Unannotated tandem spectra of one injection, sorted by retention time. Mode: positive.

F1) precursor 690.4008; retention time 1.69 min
ion 184.073: 9
ion 478.326: 7
ion 496.340: 100

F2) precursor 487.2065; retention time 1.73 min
ion 146.874: 6
ion 148.889: 9
ion 232.984: 50
ion 250.992: 2
ion 293.179: 5
ion 324.910: 6
ion 427.012: 36
ion 445.023: 4
ion 487.208: 100

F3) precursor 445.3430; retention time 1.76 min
ion 59.065: 11
ion 59.075: 3
ion 73.046: 2
ion 85.032: 12
ion 143.082: 3
ion 148.885: 3
ion 149.037: 7
ion 184.074: 4
ion 185.114: 5
ion 223.053: 23
ion 271.202: 21
ion 279.111: 7
ion 333.061: 7
ion 341.035: 2
ion 372.055: 5
ion 385.208: 5
ion 389.128: 57
ion 399.324: 5
ion 404.177: 3
ion 409.343: 11
ion 427.122: 3
ion 427.320: 9
ion 427.356: 26
ion 445.338: 100

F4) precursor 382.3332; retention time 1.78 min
ion 72.084: 25
ion 109.099: 2
ion 118.088: 27
ion 118.104: 4
ion 141.098: 4
ion 265.252: 4
ion 281.180: 49
ion 336.323: 14
ion 347.299: 4
ion 364.317: 11
ion 365.310: 4
ion 382.335: 100

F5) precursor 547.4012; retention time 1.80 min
ion 59.064: 8
ion 104.109: 5
ion 146.980: 5
ion 184.077: 12
ion 195.033: 12
ion 232.982: 19
ion 293.176: 16
ion 324.904: 11
ion 339.290: 5
ion 340.295: 6
ion 364.282: 6
ion 380.279: 7
ion 427.015: 11
ion 427.030: 5
ion 450.389: 26
ion 467.419: 13
ion 487.205: 100
ion 487.274: 12
ion 487.295: 6
ion 488.271: 57
ion 489.319: 9
ion 529.221: 6

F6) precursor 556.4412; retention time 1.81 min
ion 133.085: 6
ion 371.229: 4
ion 415.285: 89
ion 457.205: 6
ion 498.349: 7
ion 518.245: 5
ion 525.764: 4
ion 539.418: 24
ion 556.438: 100

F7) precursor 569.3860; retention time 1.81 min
ion 59.065: 8
ion 104.107: 5
ion 184.073: 30
ion 185.075: 9
ion 210.972: 8
ion 217.012: 6
ion 217.030: 4
ion 337.132: 9
ion 343.192: 13
ion 343.239: 8
ion 370.213: 4
ion 372.233: 11
ion 375.285: 28
ion 375.311: 6
ion 408.111: 8
ion 508.224: 100
ion 509.306: 14
ion 510.257: 4
ion 510.273: 9
ion 510.357: 5
ion 511.358: 56
ion 551.320: 4

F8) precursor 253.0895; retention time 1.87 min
ion 59.064: 43
ion 116.968: 78
ion 134.979: 5
ion 195.036: 100
ion 253.091: 8

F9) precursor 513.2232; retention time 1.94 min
ion 146.874: 1
ion 148.888: 4
ion 232.982: 26
ion 250.992: 2
ion 319.195: 17
ion 457.155: 5
ion 513.223: 100

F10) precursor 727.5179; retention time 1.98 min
ion 319.195: 3
ion 403.289: 18
ion 447.278: 64
ion 465.289: 5
ion 533.343: 5
ion 727.519: 100

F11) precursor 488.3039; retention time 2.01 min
ion 357.285: 8
ion 385.273: 9
ion 403.287: 42
ion 429.296: 9
ion 447.278: 100
ion 465.288: 13

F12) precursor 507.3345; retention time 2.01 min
ion 357.287: 5
ion 385.280: 8
ion 403.287: 40
ion 429.264: 6
ion 447.278: 100
ion 465.288: 8

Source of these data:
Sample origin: Rattus norvegicus
Study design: Plasma from obese breast cancer survivors in a clinical weight loss study (low carbohydrate or low fat diet) was profiled by LC-MS, alongside rat plasma and mammary fat pad tissue from a parallel weight loss model.
Method: QTOF positive mode
Material: mammary gland fat pad
Title: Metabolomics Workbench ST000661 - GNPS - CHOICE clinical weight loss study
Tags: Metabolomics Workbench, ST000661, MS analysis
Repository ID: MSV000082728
